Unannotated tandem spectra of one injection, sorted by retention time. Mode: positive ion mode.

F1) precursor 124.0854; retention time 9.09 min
124.0862:100.0
83.0599:2.0

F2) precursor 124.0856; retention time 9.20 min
124.0855:100.0
82.0658:2.9

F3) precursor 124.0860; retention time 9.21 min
124.0859:100.0
81.0707:1.9

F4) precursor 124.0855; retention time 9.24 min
124.0846:100.0
107.0581:4.7
96.0415:3.8
83.0580:6.8

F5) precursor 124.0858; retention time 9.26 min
124.0861:100.0
116.9722:2.3
115.9630:1.7

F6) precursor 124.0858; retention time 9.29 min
124.0858:100.0
124.0364:12.8
123.9693:0.9
123.8858:1.7
123.8644:2.9
123.0882:12.3

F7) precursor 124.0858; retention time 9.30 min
124.0852:100.0
95.0438:2.2
84.0452:1.8
83.0607:4.5

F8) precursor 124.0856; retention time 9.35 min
124.0859:100.0
108.0802:3.2
85.0406:2.2
84.0388:3.4
83.0591:10.2

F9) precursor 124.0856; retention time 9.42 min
124.1259:2.8
124.0857:100.0
124.0575:3.7
124.0350:22.5
123.0955:7.3

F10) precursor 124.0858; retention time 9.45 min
124.0859:100.0
112.0369:1.9
107.0615:2.9
84.0542:3.2
83.0592:9.6

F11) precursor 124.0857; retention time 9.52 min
124.0865:100.0
124.0540:5.9
124.0344:4.6
124.0190:4.4
123.0897:7.1

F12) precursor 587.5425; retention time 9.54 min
587.5464:100.0
578.9968:4.1
571.4738:4.7
421.1714:3.9
419.3152:5.1
344.9745:4.9
340.1085:4.3
335.1816:4.5
326.2045:3.7
321.2444:4.3
306.2768:5.7
281.2955:4.3
251.1265:5.7
213.9561:4.7
209.0745:3.9
208.0018:3.3
201.1208:3.7
190.1004:3.5
185.0889:4.1
184.1272:4.1
182.0846:4.7
181.0874:7.6
167.0602:6.5
153.0877:3.3
153.0485:3.9
135.0410:4.5
125.0813:5.5
123.0316:4.7

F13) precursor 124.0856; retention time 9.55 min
124.0854:100.0
83.0593:4.4

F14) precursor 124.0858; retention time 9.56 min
124.0854:100.0
107.0552:6.9
96.0676:5.3

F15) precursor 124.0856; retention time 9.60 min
124.0863:100.0
108.0457:3.1
84.0370:2.4

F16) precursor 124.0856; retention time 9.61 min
124.0850:100.0
83.0601:4.8

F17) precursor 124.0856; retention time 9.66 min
124.0859:100.0
107.0075:3.8

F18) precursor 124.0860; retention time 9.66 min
124.0857:100.0
83.0559:3.8

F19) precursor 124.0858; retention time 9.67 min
124.0858:100.0
107.0573:3.8
106.0733:3.7
98.0055:3.6
84.0438:2.6
83.0585:4.4

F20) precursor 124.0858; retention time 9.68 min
124.0856:100.0
124.0357:19.2
123.9299:2.8
123.0935:9.7

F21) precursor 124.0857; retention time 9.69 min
124.0854:100.0
83.0573:9.3

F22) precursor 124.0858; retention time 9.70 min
124.0861:100.0
94.0266:2.6
83.0598:2.6

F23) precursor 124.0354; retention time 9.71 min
124.0345:61.9
107.0645:44.4
84.0447:38.1
83.0600:100.0

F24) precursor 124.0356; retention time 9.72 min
124.0866:100.0
124.0362:32.4
123.9675:5.0
123.1170:6.6
123.0895:6.0

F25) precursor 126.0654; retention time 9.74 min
126.0637:100.0
82.0691:10.5

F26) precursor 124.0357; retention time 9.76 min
124.0350:73.1
83.0549:61.5
81.0722:100.0

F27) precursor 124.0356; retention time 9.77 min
124.0325:100.0
83.0635:28.4
83.0523:21.6

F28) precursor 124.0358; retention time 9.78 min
124.0367:100.0
106.0631:16.9
96.0555:14.6

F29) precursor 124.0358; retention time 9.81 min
124.0354:100.0
107.0605:80.8

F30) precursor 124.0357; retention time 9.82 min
124.0352:100.0
84.0471:56.1
83.0602:40.4

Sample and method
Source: Homo sapiens
MS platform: maXis
Sample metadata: material: feces; clinical group: liver cirrhosis; extract: methanol-water (1:1); method: reverse phase C18, ESI positive, maXis II
Dataset: twin study
MassIVE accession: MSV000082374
